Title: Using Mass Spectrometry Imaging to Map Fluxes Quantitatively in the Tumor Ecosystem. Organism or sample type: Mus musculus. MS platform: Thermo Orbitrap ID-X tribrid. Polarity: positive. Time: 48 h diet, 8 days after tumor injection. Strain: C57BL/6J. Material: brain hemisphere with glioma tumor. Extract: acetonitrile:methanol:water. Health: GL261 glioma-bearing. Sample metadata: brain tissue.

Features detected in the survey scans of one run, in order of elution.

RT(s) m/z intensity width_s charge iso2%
210 284.331 7.6e3 25 - -
210 246.133 4.9e3 21 - -
210 193.143 3.9e3 31 - -
210 306.306 3.9e3 21 - -
210 790.559 3.7e3 15 - -
210 132.138 3.5e3 29 - -
210 423.183 2.7e3 23 - -
210 129.102 2.6e3 19 - -
212 212.092 4.7e4 11 - -
212 103.053 4.2e4 8 - -
212 172.060 3.6e4 17 1 -
212 302.125 3.3e4 13 1 -
212 190.107 2.0e4 8 - -
212 84.044 1.8e4 15 - -
212 106.053 1.2e4 19 - -
212 114.091 1.2e4 8 - -
212 203.085 1.1e4 21 - -
212 121.966 1.1e4 23 - -
212 200.128 9.3e3 15 - -
212 301.139 7.8e3 15 - -
212 86.060 7.1e3 8 - -
212 89.060 7.0e3 13 - -
212 227.139 6.2e3 29 - -
212 226.180 5.1e3 60 - -
212 147.076 4.5e3 19 - -
212 113.071 4.3e3 55 - -
212 203.102 3.1e3 17 - -
212 102.055 3.1e3 17 - -
212 127.086 3.1e3 11 - -
212 98.060 2.8e3 25 - -
212 97.065 2.6e3 21 - -
214 144.982 6.5e4 19 - -
214 91.054 5.3e4 6 - -
214 149.060 2.2e4 10 - -
214 189.084 2.0e4 17 1 -
214 298.115 1.7e4 11 - -
214 119.068 1.7e4 10 - -
214 111.055 1.3e4 15 - -
214 145.134 1.3e4 27 - -
214 118.123 1.0e4 34 - -
214 166.080 9.0e3 11 - -
214 354.166 6.5e3 13 - -
214 427.378 6.0e3 31 - -
214 167.082 5.7e3 11 - -
214 123.964 4.4e3 31 - -
214 116.037 4.1e3 13 - -
214 94.065 3.9e3 17 - -
214 548.297 3.0e3 15 - -
214 113.000 2.9e3 19 - -
214 112.087 2.9e3 23 - -
216 144.100 2.3e4 13 - -
216 404.218 7.3e3 13 - -
216 102.046 6.3e3 23 - -
218 167.088 3.5e4 17 - -
218 102.046 2.8e4 13 - -
218 76.075 2.3e4 15 1 -
218 166.073 1.6e4 8 - -
218 93.070 1.4e4 15 - -
218 85.028 1.3e4 11 - -
218 106.052 1.2e4 19 - -
218 83.060 9.8e3 21 - -
218 115.087 6.4e3 10 - -
218 131.048 5.8e3 21 - -
218 180.102 5.7e3 15 - -
218 77.038 5.3e3 10 - -
218 126.055 4.1e3 47 - -
218 168.069 3.9e3 21 - -
218 163.133 3.8e3 27 - -
220 118.064 7.2e4 19 - -
220 131.049 3.9e4 13 - -
220 149.060 3.3e4 10 - -
220 194.084 3.0e4 28 - -
220 190.107 2.1e4 8 - -
220 781.255 1.6e4 15 1 -
220 95.049 1.5e4 8 - -
220 428.205 1.2e4 17 - -
220 244.063 1.2e4 13 - -
220 107.049 1.1e4 13 - -
220 91.053 1.0e4 17 - -
220 119.073 1.0e4 13 - -
220 310.176 8.1e3 21 - -
220 413.141 7.3e3 17 - -
220 74.096 7.2e3 38 - -
220 599.980 6.6e3 13 - -
220 523.600 6.4e3 21 - -
220 468.389 5.9e3 11 - -
220 365.207 5.8e3 15 - -
220 150.055 5.5e3 21 - -
220 75.010 5.1e3 19 - -
220 80.024 4.9e3 36 - -
220 522.002 4.9e3 11 - -
220 104.107 4.4e3 17 - -
220 377.174 4.3e3 13 - -
220 138.066 4.1e3 10 - -
220 77.013 4.1e3 15 - -
220 145.985 4.1e3 17 - -
220 308.090 4.0e3 19 - -
220 103.956 3.9e3 15 - -
220 284.295 3.9e3 21 - -
220 93.034 3.8e3 41 - -
220 210.050 3.6e3 10 - -
220 110.060 3.2e3 27 - -
220 733.557 3.1e3 21 - -
220 205.082 3.0e3 17 - -
222 276.180 6.0e4 19 1 -
222 146.980 3.3e4 27 - -
222 139.050 1.7e4 8 - -
222 88.112 1.7e4 59 - -
222 114.091 1.3e4 23 - -
222 167.083 9.2e3 10 - -
222 95.060 9.1e3 11 - -
222 237.087 8.9e3 15 - -
222 86.060 6.6e3 13 - -
222 188.070 5.3e3 29 - -
222 102.055 3.7e3 21 - -
222 146.081 3.6e3 19 - -
222 128.107 3.2e3 21 - -
222 128.070 3.1e3 25 - -
224 118.085 5.2e4 8 - -
224 116.071 1.3e4 25 - -
224 93.045 1.2e4 11 - -
224 121.966 1.1e4 13 - -
224 123.100 7.9e3 13 - -
224 152.070 7.6e3 10 - -
224 276.144 5.5e3 59 - -
224 784.583 4.9e3 8 - -
224 125.071 4.9e3 13 - -
224 184.169 3.5e3 19 - -
224 192.138 3.1e3 17 - -
226 144.982 6.7e4 15 - -
226 455.188 3.2e4 11 1 -
226 145.133 1.2e4 10 - -
226 95.024 8.5e3 10 - -
226 250.080 7.8e3 10 - -
226 762.598 6.8e3 15 - -
226 195.122 6.7e3 41 - -
226 130.086 6.1e3 17 - -
226 105.070 3.8e3 23 - -
226 87.044 3.7e3 15 - -
227 171.113 8.0e4 70 1 -
227 102.128 5.1e4 81 - -
227 228.098 3.4e4 11 - -
227 111.055 3.2e4 19 - -
227 190.107 2.8e4 13 - -
227 184.064 7.6e3 10 - -
227 201.087 6.2e3 15 - -
227 194.117 3.9e3 31 - -
227 97.076 3.8e3 31 - -
229 104.071 6.1e4 32 - -
229 139.050 5.0e4 19 - -
229 239.139 2.3e4 27 - -
229 145.049 1.3e4 10 - -
229 104.069 1.1e4 27 - -
229 103.075 8.1e3 23 - -
229 162.112 6.7e3 10 - -
229 117.032 5.3e3 10 - -
229 146.027 5.2e3 27 - -
229 90.055 4.1e3 13 - -
231 212.092 7.5e4 21 - -
231 81.044 3.9e4 9 - -
231 616.177 3.4e4 27 1 -
231 157.059 1.5e4 17 - -
231 126.066 9.6e3 11 - -
233 262.160 6.2e4 13 - -
235 106.052 1.9e4 8 - -
239 116.143 2.4e4 26 - -
241 176.139 3.6e4 11 - -
241 204.151 1.7e4 15 - -
241 118.073 1.5e4 16 - -
242 321.202 7.9e4 9 - -
242 688.155 5.7e4 7 - -
242 761.588 5.3e4 13 - -
242 91.028 5.1e4 21 - -
242 138.091 4.8e4 7 - -
242 80.049 4.7e4 91 - -
242 140.068 3.7e4 11 - -
244 138.042 7.1e4 7 - -
244 204.107 5.1e4 9 - -
244 203.085 2.0e4 35 - -
244 204.105 1.9e4 14 - -
244 110.034 1.7e4 16 - -
246 269.082 5.2e4 16 - -
246 204.109 5.0e4 9 - -
246 204.144 2.4e4 13 - -
246 118.098 2.0e4 15 - -
246 204.094 2.0e4 15 - -
246 204.149 1.7e4 20 - -
246 74.096 1.4e4 12 - -
248 292.073 2.9e4 20 - -
248 291.064 1.9e4 11 - -
248 719.119 1.7e4 12 - -
250 119.035 7.0e4 9 - -
250 327.141 4.8e4 9 - -
250 127.072 2.0e4 5 - -
250 94.040 1.9e4 11 - -
250 114.091 1.4e4 18 - -
251 537.156 5.2e4 7 - -
251 130.050 3.4e4 5 - -
251 137.039 2.8e4 7 - -
251 480.175 2.4e4 18 - -
251 186.112 2.2e4 12 - -
251 734.569 2.1e4 26 - -
251 137.035 2.1e4 11 - -
253 190.107 3.9e4 12 - -
253 307.044 3.7e4 20 - -
253 194.084 3.5e4 11 - -
253 116.071 3.3e4 7 - -
253 132.077 2.7e4 7 - -
253 88.112 2.6e4 31 - -
253 430.157 2.5e4 7 - -
253 192.065 2.2e4 7 - -
253 477.173 2.1e4 7 - -
253 157.061 9.1e3 7 - -
253 111.055 8.2e3 7 - -
253 195.123 7.4e3 15 - -
253 138.030 7.0e3 9 - -
255 209.092 3.9e4 13 - -
255 130.086 3.4e4 11 - -
255 105.045 3.0e4 7 - -
255 84.044 2.0e4 11 - -
255 138.091 2.0e4 17 - -
255 112.050 1.5e4 9 - -
255 373.062 1.4e4 11 - -
255 132.056 1.2e4 47 - -
255 163.079 1.0e4 7 - -
255 172.116 7.8e3 17 - -
255 502.157 7.5e3 7 - -
257 177.043 2.9e4 7 - -
257 136.062 2.7e4 11 - -
257 175.071 2.3e4 13 - -
257 261.144 1.4e4 21 - -
257 536.185 1.2e4 7 - -
257 127.050 1.1e4 7 - -
257 83.060 8.8e3 11 - -
257 372.151 6.6e3 9 - -
257 86.059 3.8e3 28 - -
258 147.076 1.8e4 9 - -
258 176.128 1.8e4 9 - -
258 153.040 1.3e4 7 - -
258 94.065 1.3e4 13 - -
258 93.045 1.2e4 9 - -
258 145.133 1.0e4 13 - -
258 121.086 1.0e4 14 - -
258 133.064 1.0e4 7 - -
258 782.569 9.6e3 39 - -
258 95.060 9.5e3 11 - -
258 164.092 9.3e3 11 - -
258 783.248 7.6e3 9 - -
258 139.098 5.2e3 13 - -
260 179.041 5.9e4 7 - -
260 177.043 5.7e4 7 - -
260 715.064 5.6e4 9 - -
260 127.073 4.2e4 11 - -
260 717.061 3.6e4 7 - -
260 342.044 2.3e4 9 - -
260 181.038 1.9e4 9 - -
260 116.143 1.6e4 13 - -
260 69.070 1.3e4 9 - -
260 200.103 9.6e3 9 - -
260 113.034 7.6e3 6 - -
260 499.057 6.7e3 7 - -
260 158.154 6.5e3 11 - -
260 669.179 6.4e3 9 - -
260 345.002 6.4e3 7 - -
260 201.087 6.2e3 13 - -
260 231.047 5.0e3 15 - -
260 168.069 3.7e3 13 - -
260 88.064 3.2e3 7 - -
260 370.233 3.0e3 7 - -
262 713.067 7.1e4 9 - -
262 711.070 5.7e4 9 - -
262 285.047 5.0e4 7 - -
262 336.053 4.3e4 9 - -
262 283.050 3.2e4 7 - -
262 239.139 3.1e4 49 1 -
262 709.073 3.1e4 7 - -
262 287.044 2.9e4 7 - -
262 153.041 2.5e4 6 - -
262 207.098 1.7e4 9 - -
262 290.086 1.6e4 9 - -
262 719.058 1.4e4 7 - -
262 295.129 1.3e4 11 - -
262 153.054 1.2e4 6 - -
262 446.054 1.2e4 7 - -
262 289.041 1.2e4 6 - -
262 151.060 1.2e4 19 - -
262 220.081 1.1e4 23 - -
262 133.030 1.1e4 9 - -
262 242.158 1.1e4 34 - -
262 448.051 9.8e3 7 - -
262 444.056 9.7e3 9 - -
262 391.053 9.4e3 7 - -
262 721.055 8.9e3 7 - -
262 372.036 8.3e3 7 - -
262 217.068 7.9e3 7 - -
262 707.075 7.7e3 7 - -
262 401.250 7.6e3 11 - -
262 343.005 7.6e3 7 - -
262 501.053 7.6e3 7 - -
262 393.050 7.3e3 7 - -
262 232.044 7.2e3 7 - -
262 123.080 7.0e3 17 - -
262 241.151 6.8e3 27 - -
262 100.051 6.0e3 9 - -
262 344.041 5.7e3 7 - -
262 214.099 5.4e3 57 - -
262 792.553 4.8e3 17 - -
262 82.048 4.3e3 7 - -
262 423.183 4.3e3 13 - -
262 198.112 3.9e3 19 - -
262 257.124 3.8e3 17 - -
262 768.554 3.7e3 13 - -
264 102.128 7.2e4 15 - -
264 173.092 5.0e4 9 - -
264 281.113 3.9e3 17 - -
266 144.982 7.1e4 8 - -
266 176.128 5.5e4 11 - -
266 175.071 2.2e4 8 - -
266 183.043 1.4e4 9 - -
266 227.114 9.5e3 13 - -
266 186.076 7.4e3 13 - -
266 99.055 4.6e3 11 - -
266 151.096 3.9e3 13 - -
266 170.117 3.8e3 13 - -
266 108.068 3.2e3 9 - -
266 253.129 2.6e3 15 - -
268 150.056 6.1e4 9 1 8
268 127.073 5.9e4 8 - -
268 104.052 5.8e4 10 - -
268 112.050 3.4e4 9 - -
268 248.143 3.3e4 19 1 -
268 248.124 2.1e4 15 - -
268 121.966 1.8e4 9 - -
268 250.153 1.1e4 13 - -
268 211.980 9.0e3 8 - -
268 107.060 7.3e3 17 - -
268 228.036 7.0e3 10 - -
268 210.133 6.1e3 11 - -
268 90.021 5.8e3 23 - -
268 144.066 5.6e3 25 - -
268 119.015 5.2e3 9 - -
268 333.334 5.2e3 19 - -
268 194.117 5.1e3 52 - -
268 231.097 4.3e3 8 - -
268 87.044 4.3e3 12 - -
268 789.620 4.1e3 15 - -
268 70.065 4.0e3 13 - -
268 134.031 3.6e3 8 - -
268 146.081 3.6e3 13 - -
268 126.022 3.2e3 10 - -
268 203.082 3.2e3 8 - -
268 128.082 3.0e3 13 - -
270 132.077 7.4e4 32 1 -
270 104.052 5.4e4 12 - -
270 123.055 5.0e4 42 - -
270 136.062 4.9e4 38 - -
270 102.055 4.2e4 10 - -
270 119.016 3.2e4 12 - -
270 87.026 1.4e4 10 - -
270 106.049 1.2e4 8 - -
270 222.097 1.1e4 15 - -
270 765.228 1.0e4 10 1 -
270 172.116 9.6e3 11 - -
270 115.050 9.1e3 13 - -
270 96.044 7.8e3 15 - -
270 151.056 7.0e3 10 - -
270 126.055 5.4e3 21 - -
270 103.131 5.1e3 13 - -
270 252.109 4.1e3 17 - -
270 228.196 3.6e3 38 - -
270 113.107 3.3e3 40 - -
270 114.055 3.1e3 10 - -
270 154.086 3.0e3 15 - -
270 200.128 3.0e3 13 - -
270 226.107 2.7e3 8 - -
272 118.085 8.0e4 8 - -
272 224.113 2.6e4 15 - -
272 138.091 1.7e4 15 - -
272 268.099 1.7e4 25 - -
272 186.076 1.3e4 27 - -
272 160.108 8.5e3 12 - -
272 164.092 7.5e3 13 - -
272 243.134 5.4e3 11 - -
272 126.066 3.5e3 10 - -
274 166.086 5.4e4 11 1 -
274 115.050 3.9e4 8 - -
274 80.049 3.2e4 29 - -
274 204.087 3.2e4 27 - -
274 203.103 2.3e4 13 - -
274 218.113 1.7e4 11 - -
274 255.101 1.2e4 10 - -
274 237.054 7.1e3 8 - -
274 74.096 7.1e3 25 - -
274 270.144 5.2e3 23 - -
274 84.044 5.1e3 38 - -
274 162.112 5.0e3 25 - -
274 170.117 4.8e3 29 - -
274 168.065 4.7e3 27 - -
274 189.123 4.0e3 30 - -
276 190.107 3.5e4 40 - -
